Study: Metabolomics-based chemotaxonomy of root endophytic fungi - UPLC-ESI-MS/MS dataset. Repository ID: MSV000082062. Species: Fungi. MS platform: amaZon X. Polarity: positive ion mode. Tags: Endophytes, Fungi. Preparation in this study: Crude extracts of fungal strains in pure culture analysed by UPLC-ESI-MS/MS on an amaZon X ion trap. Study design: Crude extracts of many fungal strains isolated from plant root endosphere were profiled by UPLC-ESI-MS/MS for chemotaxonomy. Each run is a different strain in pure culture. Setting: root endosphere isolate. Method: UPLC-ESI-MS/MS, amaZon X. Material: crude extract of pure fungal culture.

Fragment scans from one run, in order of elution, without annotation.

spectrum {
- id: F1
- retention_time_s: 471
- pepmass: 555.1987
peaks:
268.1269   100
269.0529   22
320.1350   55
399.1064   28
410.0933   17
419.1639   54
435.1626   21
451.2315   21
468.1377   20
481.1095   22
493.0718   18
499.1116   23
500.1981   18
517.0012   35
517.2203   37
518.1960   45
535.2303   72
535.9984   41
536.2269   47
537.2051   34
539.0320   19
545.7288   25
}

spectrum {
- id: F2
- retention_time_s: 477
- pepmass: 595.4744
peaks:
180.0507   2
195.1132   2
249.1370   2
262.0981   2
280.0625   9
298.0605   10
299.1304   3
310.1732   5
328.1183   12
329.1699   2
445.2560   3
459.2171   4
477.1454   8
479.1906   3
495.1870   4
496.1448   2
511.1075   3
512.1781   2
559.2155   5
577.2601   100
578.2349   23
579.2872   6
}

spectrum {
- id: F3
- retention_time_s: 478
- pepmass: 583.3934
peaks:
180.0501   14
252.1456   4
280.0780   29
298.1003   100
299.0853   11
447.1822   16
448.1742   9
449.1400   13
450.1997   8
465.0398   6
466.1999   6
519.1089   7
529.2590   24
530.1946   5
546.1027   9
547.2198   26
548.2006   18
563.9057   6
564.2094   11
565.2388   24
565.9295   8
566.1804   7
}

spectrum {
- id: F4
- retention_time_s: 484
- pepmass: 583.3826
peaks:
180.0096   24
280.0819   36
298.1071   100
299.1536   17
422.1667   33
429.0169   15
435.0081   16
464.1184   19
465.1454   25
467.1132   17
478.1016   16
480.1524   34
499.2773   17
518.2097   16
521.2369   23
529.2640   27
547.1885   45
548.5526   30
564.0865   55
565.1213   79
566.2000   44
573.0563   16
}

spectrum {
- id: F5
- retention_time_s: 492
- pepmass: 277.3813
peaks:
121.1171   28
123.1267   13
135.0739   14
147.0369   22
149.1550   26
157.1727   19
159.1450   12
161.0933   19
163.1236   25
171.1464   28
175.0633   30
185.0753   14
189.0915   23
193.1068   23
203.0709   20
207.0681   58
217.2134   57
221.1021   32
231.1794   18
241.1232   81
259.1587   100
260.1389   14
}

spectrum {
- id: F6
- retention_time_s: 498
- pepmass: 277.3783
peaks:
107.1384   13
119.1304   13
121.0938   21
133.0964   11
135.1343   17
137.0684   21
147.0740   24
149.0995   19
157.0401   12
159.0834   12
161.1038   21
163.0994   18
171.1387   24
175.0616   41
177.0987   19
185.0896   13
207.1456   27
217.1306   62
221.0858   39
231.1848   21
241.1948   100
259.1481   94
}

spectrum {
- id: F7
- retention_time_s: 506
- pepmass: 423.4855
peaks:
251.1343   10
265.0747   10
279.1542   9
281.1718   22
283.1642   17
293.1492   13
297.1234   10
305.1160   9
311.2363   8
321.0961   9
323.1891   10
335.2016   11
336.2432   9
353.1377   12
377.2673   9
379.2079   11
387.1028   14
393.1978   13
404.1632   11
405.2411   100
406.1987   30
407.2525   9
}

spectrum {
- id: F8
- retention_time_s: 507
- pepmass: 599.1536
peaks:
292.1111   45
298.1177   78
329.0660   20
348.1357   26
425.8137   31
479.1946   29
480.1487   23
511.2691   22
512.1978   48
513.2351   22
514.1123   20
537.1575   30
547.1720   27
547.8791   29
555.1976   46
561.2385   83
563.1863   21
578.8646   23
579.1754   100
579.6095   23
580.1392   98
581.1525   54
}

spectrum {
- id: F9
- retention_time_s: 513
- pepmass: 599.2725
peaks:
280.0569   27
297.9742   16
298.1958   28
312.1244   100
313.1382   17
314.1470   31
355.1781   20
495.1625   18
513.2546   24
524.2719   21
536.9064   18
538.0753   17
555.1051   42
557.2451   18
579.2045   28
579.8997   25
580.1888   31
580.8481   20
581.1555   34
581.3358   19
582.2095   26
597.2903   20
}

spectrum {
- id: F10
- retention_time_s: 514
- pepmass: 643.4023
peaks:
196.1259   34
197.2026   22
280.0550   20
328.1219   100
346.1398   26
399.3353   15
485.1157   15
493.3211   14
508.1301   15
524.2032   15
525.1752   20
538.2158   20
556.1414   19
559.0497   17
597.1227   16
599.2061   59
600.2192   23
605.0361   16
624.2128   39
625.1857   43
627.3169   24
641.2463   16
}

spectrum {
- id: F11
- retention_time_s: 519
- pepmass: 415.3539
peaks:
114.9892   3
117.0560   3
119.0754   100
120.0704   8
127.0457   10
133.0461   18
134.0237   4
144.9764   3
151.0385   6
169.1350   2
228.8448   2
247.0485   5
259.0322   6
277.0629   17
277.9659   2
279.0632   3
295.0717   33
296.0912   5
396.1154   2
397.1087   15
398.0540   3
406.7414   2
}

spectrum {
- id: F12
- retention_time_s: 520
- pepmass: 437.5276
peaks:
169.0509   5
233.0973   6
241.0470   5
259.0504   8
267.0083   11
303.0250   100
304.0056   18
309.0739   6
340.8655   7
353.2164   10
361.0555   6
364.9907   6
370.1061   14
377.1964   9
391.2496   6
403.1780   6
407.2748   9
418.2202   15
419.0426   5
419.3081   14
420.1314   12
421.1017   13
}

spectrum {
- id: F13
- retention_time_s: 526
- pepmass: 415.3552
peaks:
117.0986   6
119.1051   100
120.0782   14
126.9456   5
133.0338   23
145.0720   3
151.0538   4
156.1156   4
175.0098   4
195.0287   4
247.0366   9
251.0514   4
277.0431   10
278.9645   4
295.0231   38
295.9904   4
370.1798   4
394.7097   3
395.2696   4
396.2243   4
397.1191   25
398.1476   6
}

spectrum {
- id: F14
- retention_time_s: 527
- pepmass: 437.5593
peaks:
224.9667   17
235.0770   19
265.1470   42
279.1436   17
281.0809   68
283.1216   22
293.0256   21
303.1145   100
373.1788   16
374.0380   16
375.0385   28
377.0919   15
391.1757   34
391.8404   16
401.2004   36
403.1945   41
407.2445   21
418.1575   33
419.1883   93
420.1958   28
421.2168   61
428.0562   16
}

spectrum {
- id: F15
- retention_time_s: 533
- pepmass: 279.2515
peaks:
107.0892   36
109.1164   55
121.0712   34
127.0855   100
135.0907   73
137.1177   23
147.0708   27
149.1034   38
153.0557   49
161.0621   23
163.1673   59
167.1207   23
173.1317   25
175.0783   27
177.1301   20
180.0202   30
181.0702   19
233.1943   38
241.1379   27
243.1255   60
259.1546   49
261.1843   90
}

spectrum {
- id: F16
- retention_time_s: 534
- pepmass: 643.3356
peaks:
196.0926   64
434.9811   56
485.0553   45
510.1206   36
511.1667   41
537.1910   49
555.1910   46
556.2800   58
579.0782   44
580.1919   37
581.0675   34
581.2969   34
599.1992   99
601.0626   46
607.2142   38
623.2194   95
624.1016   74
625.1505   72
625.3923   37
626.1657   100
634.4500   35
641.3079   42
}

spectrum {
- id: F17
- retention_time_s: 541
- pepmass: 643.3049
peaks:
196.1371   6
214.0671   6
285.0844   4
329.0456   5
371.1108   9
372.0889   4
493.1894   5
556.3163   6
557.4250   4
564.2021   6
581.2234   4
583.1588   8
599.2706   9
600.3013   13
601.2343   4
623.0815   7
624.3182   9
625.2327   11
626.1920   7
626.7411   9
633.2018   5
643.3021   100
}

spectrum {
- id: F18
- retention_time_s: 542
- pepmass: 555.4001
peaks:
292.0994   55
301.1268   15
320.1426   15
371.2729   24
400.9702   20
443.0370   14
451.1954   16
467.1765   16
483.1468   15
488.8030   16
491.1300   17
494.2892   15
510.0324   18
511.1608   89
525.0453   32
525.9849   19
535.1630   20
536.1036   60
537.2337   62
538.1693   50
539.0590   100
545.5219   25
}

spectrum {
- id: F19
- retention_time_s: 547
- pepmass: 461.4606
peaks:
161.0955   2
189.0224   3
190.0396   2
207.0257   7
249.1407   2
259.1242   2
261.0665   2
267.0966   2
283.1149   5
285.1527   6
299.0916   7
301.1035   2
355.0871   2
383.3204   7
407.2597   4
425.2566   27
426.2670   13
427.2852   2
442.3062   3
443.2611   100
444.2563   33
445.2007   9
}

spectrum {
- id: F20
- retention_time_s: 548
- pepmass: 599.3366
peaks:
272.0508   43
280.0834   95
334.0865   60
362.2098   29
394.9906   30
405.2351   30
417.9933   33
435.2053   47
467.2234   40
482.1484   39
494.1648   34
500.1435   54
514.0220   38
538.1702   60
547.0922   34
555.2394   76
556.2316   69
562.0018   35
579.1805   31
580.5197   44
581.2494   100
581.9972   33
}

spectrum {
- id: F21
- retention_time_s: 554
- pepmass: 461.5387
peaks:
189.0645   3
207.0654   8
277.2241   5
283.1848   3
285.1479   6
299.0990   4
301.1660   3
305.1745   3
305.7000   3
314.1541   9
337.1442   2
362.0349   3
383.2355   4
407.2275   4
425.3016   28
426.2667   12
427.2588   3
442.3362   9
443.2807   100
444.2843   54
445.2266   31
447.4279   4
}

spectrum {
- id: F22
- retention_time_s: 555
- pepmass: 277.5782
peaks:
121.1172   14
123.1600   19
133.1383   12
135.1337   15
147.1141   24
149.1495   21
161.1067   14
163.1145   15
171.1057   19
175.1012   21
185.0964   14
189.1473   23
193.0883   30
195.1139   10
207.1136   58
217.1645   57
221.1161   35
231.1649   37
241.1397   90
242.1360   18
259.1642   100
260.1689   15
}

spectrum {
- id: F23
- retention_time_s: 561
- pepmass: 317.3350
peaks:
106.1190   7
141.1469   6
143.9905   8
160.0204   4
212.1469   4
239.0061   4
243.1199   10
245.9030   4
257.1518   5
270.2621   5
271.1067   4
279.1779   5
280.1247   5
282.2051   13
291.8665   7
293.8030   4
297.3093   100
298.1822   11
299.0372   37
299.2534   5
300.2296   48
307.8983   6
}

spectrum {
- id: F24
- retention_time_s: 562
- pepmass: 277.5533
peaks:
119.0944   15
121.0726   26
131.0481   9
135.0804   20
147.0529   20
149.0864   36
153.1373   9
161.0813   15
163.1338   22
171.0787   24
175.1090   16
185.0757   15
189.0661   23
193.1108   17
199.1257   13
207.1092   54
217.1561   43
221.1105   21
231.1551   19
241.1224   65
259.1441   100
260.0934   12
}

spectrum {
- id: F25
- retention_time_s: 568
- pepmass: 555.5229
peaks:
289.0505   7
424.1132   13
455.1039   7
456.1275   6
458.2043   7
460.7276   6
467.3577   7
496.3163   12
500.9906   6
505.3034   8
510.1568   11
511.1668   40
512.2371   8
518.0812   6
524.9968   43
526.0909   22
535.6165   6
537.2368   9
537.5955   11
538.2128   21
539.0447   100
546.9907   6
}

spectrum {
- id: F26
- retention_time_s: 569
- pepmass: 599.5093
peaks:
309.0561   29
333.1341   47
449.1869   55
467.1743   42
493.1796   100
511.1625   48
537.1555   45
539.1264   28
541.1118   43
547.0455   33
554.0378   36
555.2825   87
559.0535   28
561.9250   28
562.4180   77
564.0961   53
565.3428   36
579.1727   46
580.2299   70
581.2811   54
582.0475   79
590.7094   34
}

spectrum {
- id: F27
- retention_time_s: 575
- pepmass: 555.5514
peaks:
289.1284   26
355.2662   20
361.3239   15
379.0533   14
449.1188   26
482.0913   17
487.1159   13
495.4231   16
510.9298   16
511.2462   66
523.1597   17
524.9548   52
526.0056   19
528.2062   24
535.8940   15
536.3861   14
537.0614   22
538.2476   39
539.0105   100
539.2174   19
542.4012   16
546.2745   14
}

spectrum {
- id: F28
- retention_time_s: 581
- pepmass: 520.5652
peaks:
184.0507   100
184.9921   6
500.7718   3
502.2563   92
503.3348   32
504.1119   2
}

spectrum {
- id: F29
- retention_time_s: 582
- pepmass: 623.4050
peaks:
293.0905   8
335.0545   9
353.0432   11
369.0914   54
405.0579   12
423.1516   100
424.1796   18
441.1153   19
477.2384   20
478.2808   8
495.2317   46
496.2171   9
537.9906   13
551.2103   70
552.2349   20
569.1713   69
570.2256   25
588.3661   7
604.2414   18
605.1716   15
605.9955   6
606.1913   10
}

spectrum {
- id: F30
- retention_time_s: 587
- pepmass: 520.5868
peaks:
184.0380   63
185.0509   4
288.0849   1
312.3662   1
365.0696   2
407.1212   1
449.9918   1
480.1104   1
500.2806   1
501.2563   3
502.2814   100
503.2408   27
503.4470   2
504.2392   3
}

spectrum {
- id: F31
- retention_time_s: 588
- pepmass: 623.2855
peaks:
275.2042   36
293.1673   100
294.2048   19
335.1357   22
405.1600   13
423.1850   40
427.0762   11
469.1474   13
477.1492   18
533.2818   20
551.2290   61
553.1956   15
569.1766   21
572.7718   11
586.1948   12
603.2505   14
604.2240   51
605.2429   42
606.0787   14
612.1482   12
612.5552   11
621.3913   65
}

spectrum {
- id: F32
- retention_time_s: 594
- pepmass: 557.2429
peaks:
223.0483   5
243.2356   5
279.1693   29
381.3183   7
387.3123   10
389.3411   5
395.3180   6
401.3370   8
403.3339   17
411.3512   5
423.3970   10
429.3970   6
431.3182   6
441.3884   6
493.3000   6
503.3229   9
521.4161   73
522.4021   22
538.9569   5
539.3900   48
540.3429   19
555.2505   100
}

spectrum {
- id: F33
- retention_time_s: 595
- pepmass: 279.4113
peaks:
109.0837   20
123.1025   19
131.0364   16
137.1171   13
149.0865   21
151.1743   14
161.1249   16
163.1377   12
165.1621   18
167.0577   13
173.1045   17
177.0999   14
180.0006   17
181.1109   15
187.1460   16
195.0807   23
209.0971   13
219.1839   19
243.1666   100
244.1537   15
261.1570   72
262.1708   13
}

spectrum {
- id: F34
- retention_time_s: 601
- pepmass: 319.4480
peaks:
107.1157   9
144.9740   12
161.9785   19
165.0232   25
181.0127   100
190.9187   17
251.0170   19
253.0842   8
273.9903   10
281.0546   8
282.2577   19
287.0125   11
288.7435   8
289.1179   10
290.0897   56
300.2130   45
301.0924   39
302.1701   23
311.8032   21
313.0530   21
}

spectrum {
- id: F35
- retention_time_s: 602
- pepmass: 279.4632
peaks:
121.0722   22
123.0850   23
131.0826   32
135.1261   29
137.1614   25
145.1123   26
147.0645   23
149.0759   62
153.0724   28
161.0652   42
163.0779   25
167.0087   29
175.1897   23
177.0965   34
179.9796   30
181.0724   36
191.0760   27
195.0948   36
219.1805   23
231.0713   23
243.1553   100
261.1819   91
}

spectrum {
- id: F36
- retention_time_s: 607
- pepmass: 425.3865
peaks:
173.1157   14
187.0962   16
197.0826   14
209.0926   52
210.1061   13
211.0669   11
227.1110   34
243.1190   55
244.1008   77
245.0758   65
249.0891   14
257.0946   12
267.1404   100
268.1597   23
285.1058   63
286.1467   12
389.2604   18
390.3028   10
406.2720   13
407.2428   45
408.2421   22
409.2865   13
}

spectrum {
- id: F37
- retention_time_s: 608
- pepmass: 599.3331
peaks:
350.2056   18
353.9749   17
365.2616   20
449.2465   17
467.2178   23
505.2416   17
513.2404   30
534.7426   22
537.2351   18
552.2410   72
554.3492   17
555.2384   71
556.2720   16
566.1254   17
579.2728   50
580.2131   100
580.5228   18
581.1134   55
581.3396   16
582.2352   47
582.4863   17
583.3094   44
}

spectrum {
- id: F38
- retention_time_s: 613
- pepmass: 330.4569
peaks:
256.2027   5
265.0885   5
265.2758   3
268.1940   4
270.9916   4
282.1920   20
283.2455   15
292.0300   3
292.2385   3
294.1696   45
294.3357   22
295.1949   9
300.2713   12
301.1832   5
307.9388   4
310.3043   26
310.7207   4
311.2865   8
311.7737   8
312.2240   100
313.1656   24
313.3826   6
}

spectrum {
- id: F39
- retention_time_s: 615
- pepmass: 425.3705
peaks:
209.1218   18
223.0769   10
245.0846   11
265.1076   13
267.1231   22
281.1493   10
283.1627   23
285.1295   15
301.1008   14
319.1255   11
323.1826   10
325.1794   12
337.1654   21
377.2885   10
379.2905   33
389.2190   22
395.2463   12
405.2776   28
406.2379   26
407.2539   100
408.2392   25
423.1780   34
}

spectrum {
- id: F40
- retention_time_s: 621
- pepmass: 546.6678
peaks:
180.1110   2
198.1179   15
199.1246   3
216.1328   7
248.1357   1
254.1734   5
272.1599   19
274.1820   1
282.2439   2
290.1683   100
291.1206   14
291.2653   2
300.3610   8
301.3062   2
318.1884   3
397.3976   1
510.3700   8
511.3459   3
526.8786   1
528.3428   39
529.4164   8
530.6700   2
}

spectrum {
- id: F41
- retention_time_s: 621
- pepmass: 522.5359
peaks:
184.0369   97
184.9902   6
301.0073   1
307.3344   2
337.2094   1
342.3033   1
407.1466   1
443.0532   1
463.9908   1
465.0219   1
467.8032   7
475.3970   1
486.0850   1
504.2893   100
504.7651   1
505.3145   28
}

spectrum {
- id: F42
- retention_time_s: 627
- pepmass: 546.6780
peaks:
198.1035   18
199.0887   2
216.1664   2
224.1609   1
254.0602   4
260.1213   1
264.1563   1
272.1392   13
273.0836   2
273.2914   1
282.2337   3
290.1534   100
291.1384   12
292.2092   2
300.3173   6
379.0946   1
510.3647   12
511.3305   2
526.9494   2
528.3743   29
529.3988   8
530.3488   2
}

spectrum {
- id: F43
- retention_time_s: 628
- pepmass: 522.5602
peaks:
184.0292   42
185.0475   3
213.0531   1
249.0610   1
301.0465   1
365.0206   1
385.3155   2
443.2978   2
445.2777   1
458.7105   1
462.3364   1
463.1780   1
474.2720   2
475.3257   1
476.2916   1
478.0487   1
502.1661   1
503.2751   2
504.3387   100
505.3145   25
506.3545   6
}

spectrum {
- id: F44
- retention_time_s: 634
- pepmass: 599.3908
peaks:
261.0130   19
344.1811   26
388.1468   18
405.1347   18
436.4016   25
473.3060   38
474.2073   20
494.2063   28
505.0350   19
513.4911   25
517.8029   21
541.6372   15
549.1812   26
555.2141   100
556.1777   48
568.1093   20
568.5543   19
576.3903   17
576.8721   15
581.2858   20
582.3064   19
583.3707   17
}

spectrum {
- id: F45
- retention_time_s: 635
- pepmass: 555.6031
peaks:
221.9588   11
372.2574   5
376.2032   6
429.3312   100
430.2487   30
450.2405   5
467.2267   5
474.3115   5
475.0947   4
476.3305   4
511.1728   27
519.4607   6
525.0812   7
536.1410   9
536.3392   10
537.2419   7
538.0856   5
538.3766   14
539.0095   12
539.2529   5
540.2377   7
545.6168   7
}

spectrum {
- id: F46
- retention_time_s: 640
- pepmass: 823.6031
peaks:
369.1426   9
423.1737   37
424.2018   11
441.2133   7
477.2776   17
495.1946   7
551.1635   11
569.2120   42
570.1917   12
623.2090   100
624.2291   34
641.1974   10
677.2816   50
678.2169   8
695.2950   30
696.3356   11
751.2458   53
752.2316   17
769.2935   77
770.3238   20
819.3832   10
820.4240   8
}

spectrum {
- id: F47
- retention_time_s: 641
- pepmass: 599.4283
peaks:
320.1358   24
391.1270   24
400.3150   41
402.3275   25
418.2524   52
436.3484   60
467.1261   49
473.3943   58
512.3278   25
517.3245   27
518.4249   23
537.2423   38
538.2645   22
555.2560   80
568.4580   24
570.2161   32
580.2767   56
581.1852   100
581.3313   27
582.1704   33
583.3795   65
584.1728   24
}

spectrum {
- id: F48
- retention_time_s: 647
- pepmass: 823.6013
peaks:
423.1964   48
424.2667   16
441.2323   16
477.2270   15
510.2823   14
524.2316   14
569.1482   43
570.2169   17
623.2001   100
624.2161   26
677.3433   36
678.3466   17
751.2819   27
759.4141   16
761.2985   20
769.2437   60
770.3022   15
780.3896   17
803.3530   40
804.2341   17
804.5950   19
821.4050   91
}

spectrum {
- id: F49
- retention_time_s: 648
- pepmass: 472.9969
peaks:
170.0805   1
181.9855   1
198.1110   12
199.1306   1
216.1339   61
217.1214   8
282.2529   3
300.3103   7
368.2612   1
426.2196   1
436.4543   6
438.2960   4
454.3974   32
455.4381   7
456.3071   100
456.8258   1
}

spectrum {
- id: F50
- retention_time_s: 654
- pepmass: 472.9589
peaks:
174.1687   2
198.1283   17
216.1304   66
217.1067   6
281.2101   3
282.2803   5
300.2894   5
301.2141   3
312.1892   2
409.4246   2
420.3209   2
427.3265   3
428.2078   3
430.4921   1
436.3789   3
438.2184   4
441.1449   2
453.2489   2
454.3942   36
455.2742   7
455.5386   2
456.3086   100
}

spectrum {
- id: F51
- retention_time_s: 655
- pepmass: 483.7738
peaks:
138.9912   52
164.9984   10
217.1217   100
218.1379   11
233.1728   19
241.0788   10
250.7930   8
251.0983   69
259.1421   7
277.1478   39
291.1981   10
306.3762   6
307.0427   15
335.0396   8
353.1620   68
354.0751   10
359.1776   22
371.1646   74
372.1224   20
465.2701   13
466.1700   14
467.1342   9
}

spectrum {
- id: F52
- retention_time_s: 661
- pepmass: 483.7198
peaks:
217.1086   75
218.1143   11
251.1319   13
277.1706   17
278.2004   11
283.1803   18
291.1756   11
335.1740   9
353.1531   44
355.1102   10
359.0620   13
371.1830   34
402.2840   13
410.1934   12
422.2672   11
433.3999   13
439.2607   24
443.9282   9
464.3258   42
465.3009   100
466.3045   33
467.3120   14
}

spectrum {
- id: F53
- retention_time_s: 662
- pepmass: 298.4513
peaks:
123.1148   7
128.8969   2
130.8969   4
151.0964   4
153.0447   8
161.0856   3
168.1470   3
175.0580   3
180.0324   55
182.0822   2
195.8483   2
207.1647   4
233.2290   12
243.0896   6
249.0222   2
261.1666   28
262.1098   6
263.1974   7
278.0719   3
279.1333   51
280.0670   100
280.9997   3
}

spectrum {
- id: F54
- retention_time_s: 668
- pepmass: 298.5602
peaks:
110.0781   3
110.9268   6
126.0586   11
137.0215   27
148.1154   11
150.9554   4
159.1782   16
179.0846   17
180.1005   58
181.1133   9
184.0218   39
218.9605   4
253.8681   87
254.2948   3
261.3026   11
268.2421   25
279.1169   48
279.2961   10
280.1033   100
280.9920   21
282.2710   7
}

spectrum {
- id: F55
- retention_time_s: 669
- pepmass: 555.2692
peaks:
202.0532   15
222.0867   28
361.2043   21
371.1763   56
379.0857   17
422.6783   22
465.2746   29
468.1951   20
470.4317   15
493.1459   27
497.3070   17
510.0103   19
511.1877   35
512.1218   21
520.1079   18
535.3242   34
536.2427   48
537.2551   30
538.3004   18
538.8577   28
539.3575   100
551.2452   33
}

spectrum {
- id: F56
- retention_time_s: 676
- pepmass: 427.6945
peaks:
147.0622   10
161.2031   10
175.1520   10
267.1548   11
283.1773   12
285.1670   32
297.2040   11
303.1615   23
307.2352   10
309.2614   49
310.2465   10
321.2154   9
324.3470   57
325.3063   15
339.1993   17
365.1834   29
366.2157   20
381.2636   14
391.3022   16
408.3008   9
409.2878   100
410.2344   32
}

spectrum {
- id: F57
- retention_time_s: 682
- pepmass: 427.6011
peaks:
145.0519   12
149.1741   10
215.1029   10
233.1925   12
265.1305   13
267.0995   11
269.1650   10
282.9989   11
285.0963   19
303.0807   17
304.0754   11
309.2225   50
324.2709   44
325.2211   13
343.2670   10
366.1087   14
381.2396   15
391.2024   16
408.4044   17
409.2708   100
410.2445   31
411.2638   13
}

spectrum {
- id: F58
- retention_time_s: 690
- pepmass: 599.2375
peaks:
221.0606   13
257.0531   11
415.2488   19
449.2140   14
475.1781   11
511.2720   11
534.8969   10
537.2385   11
553.2280   29
554.5270   12
555.1974   32
557.4240   20
562.8033   10
564.5492   11
569.2092   11
579.3069   31
580.3276   23
581.1785   23
581.4716   14
582.3030   23
597.1865   17
599.2348   100
}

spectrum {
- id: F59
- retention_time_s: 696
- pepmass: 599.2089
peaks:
221.0839   12
270.8610   9
327.1171   16
328.0798   11
371.1615   31
415.2057   100
416.2122   28
467.1931   17
511.2368   12
512.2173   13
527.1680   25
537.1726   9
552.3705   11
555.2318   54
556.1859   18
563.9689   10
578.2731   11
579.3575   14
581.3154   12
582.3053   23
589.2281   9
597.3550   16
}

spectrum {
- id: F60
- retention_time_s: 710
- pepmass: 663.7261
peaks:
227.0844   17
336.0860   79
339.1469   13
354.0979   21
380.2806   24
405.1784   14
434.0844   24
449.1985   17
481.2013   19
483.2407   14
489.2719   40
519.1816   14
543.3507   34
549.2479   100
551.3304   55
553.2283   15
607.2841   16
607.9904   16
619.2866   23
644.6072   20
645.5663   13
654.4019   22
}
